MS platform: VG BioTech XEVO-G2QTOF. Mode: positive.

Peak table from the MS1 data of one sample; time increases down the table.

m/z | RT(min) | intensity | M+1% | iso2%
812.449 | 5.42 | 1.7e2 | - | -
149.931 | 5.42 | 1.4e2 | - | -
785.405 | 5.43 | 4.0e2 | - | -
127.037 | 5.43 | 2.1e2 | - | -
459.314 | 5.43 | 1.9e2 | - | -
689.368 | 5.43 | 1.5e2 | - | -
467.264 | 5.44 | 3.2e2 | - | -
255.212 | 5.44 | 2.6e2 | - | -
169.979 | 5.44 | 2.3e2 | - | -
527.193 | 5.44 | 1.6e2 | - | -
471.275 | 5.45 | 1.3e2 | - | -
283.173 | 5.45 | 1.3e2 | - | -
467.246 | 5.48 | 2.8e2 | - | -
569.246 | 5.48 | 2.4e2 | - | -
110.021 | 5.48 | 1.8e2 | - | -
366.030 | 5.48 | 1.5e2 | - | -
267.175 | 5.48 | 1.3e2 | - | -
110.019 | 5.49 | 2.3e2 | - | -
285.186 | 5.49 | 1.8e2 | - | -
112.015 | 5.49 | 1.7e2 | - | -
154.990 | 5.49 | 1.4e2 | - | -
239.179 | 5.50 | 3.1e2 | - | -
293.189 | 5.50 | 1.6e2 | - | -
153.125 | 5.51 | 1.7e2 | - | -
451.251 | 5.52 | 3.1e2 | - | -
126.098 | 5.54 | 3.1e2 | - | -
628.285 | 5.54 | 2.4e2 | - | -
1072.494 | 5.54 | 1.9e2 | - | -
439.289 | 5.54 | 1.2e2 | - | -
433.229 | 5.54 | 1.2e2 | - | -
529.184 | 5.56 | 3.7e2 | - | -
487.271 | 5.56 | 3.7e2 | - | -
151.074 | 5.56 | 2.6e2 | - | -
95.086 | 5.56 | 2.2e2 | - | -
281.151 | 5.56 | 1.8e2 | - | -
147.931 | 5.56 | 1.6e2 | - | -
107.085 | 5.58 | 2.9e2 | - | -
739.218 | 5.62 | 1.3e2 | - | -
1071.509 | 5.64 | 2.1e2 | - | -
471.269 | 5.65 | 2.1e2 | - | -
163.038 | 5.65 | 1.6e2 | - | -
171.144 | 5.65 | 1.5e2 | - | -
594.250 | 5.65 | 3.4e2 | - | -
597.249 | 5.65 | 1.9e2 | - | -
188.200 | 5.66 | 3.2e2 | - | -
127.038 | 5.66 | 3.1e2 | - | -
535.240 | 5.66 | 2.1e2 | - | -
139.110 | 5.66 | 1.9e2 | - | -
186.957 | 5.66 | 1.9e2 | - | -
722.325 | 5.67 | 2.7e2 | - | -
187.061 | 5.67 | 2.6e2 | - | -
409.135 | 5.67 | 1.4e2 | - | -
391.133 | 5.67 | 1.3e2 | - | -
205.071 | 5.68 | 2.5e2 | - | -
406.205 | 5.68 | 2.4e2 | - | -
723.340 | 5.68 | 1.8e2 | - | -
155.107 | 5.68 | 1.2e2 | - | -
170.085 | 5.68 | 2.2e2 | - | -
424.289 | 5.68 | 2.1e2 | - | -
187.058 | 5.69 | 2.1e2 | - | -
211.134 | 5.69 | 1.6e2 | - | -
443.317 | 5.69 | 4.0e2 | - | -
594.321 | 5.69 | 3.8e2 | - | -
483.314 | 5.69 | 3.6e2 | 31 | 22
425.310 | 5.69 | 2.1e2 | - | -
449.228 | 5.69 | 2.0e2 | - | -
584.214 | 5.69 | 1.7e2 | - | -
533.219 | 5.69 | 3.2e2 | - | -
110.019 | 5.69 | 3.2e2 | - | -
169.977 | 5.69 | 2.3e2 | - | -
154.993 | 5.69 | 1.4e2 | - | -
407.302 | 5.69 | 1.4e2 | - | -
547.201 | 5.69 | 1.4e2 | - | -
365.143 | 5.70 | 2.4e2 | - | -
299.169 | 5.70 | 2.3e2 | - | -
549.325 | 5.70 | 2.1e2 | - | -
703.339 | 5.70 | 1.6e2 | - | -
139.989 | 5.70 | 1.4e2 | - | -
535.230 | 5.71 | 2.9e2 | - | -
499.313 | 5.71 | 1.4e2 | - | -
158.002 | 5.71 | 1.4e2 | - | -
112.018 | 5.71 | 3.8e2 | - | -
541.218 | 5.71 | 3.4e2 | - | -
784.416 | 5.71 | 2.7e2 | - | -
169.974 | 5.71 | 2.4e2 | - | -
1006.533 | 5.71 | 2.0e2 | - | -
525.226 | 5.71 | 1.6e2 | - | -
806.347 | 5.71 | 1.5e2 | - | -
520.280 | 5.72 | 3.8e2 | - | -
1005.515 | 5.72 | 3.7e2 | - | -
595.218 | 5.72 | 2.1e2 | - | -
467.250 | 5.72 | 2.0e2 | - | -
785.410 | 5.72 | 1.9e2 | - | -
1006.503 | 5.72 | 1.5e2 | - | -
547.301 | 5.72 | 1.3e2 | - | -
171.992 | 5.72 | 1.2e2 | - | -
602.315 | 5.72 | 2.8e2 | - | -
471.265 | 5.72 | 2.1e2 | - | -
541.209 | 5.72 | 2.1e2 | - | -
424.297 | 5.72 | 1.6e2 | - | -
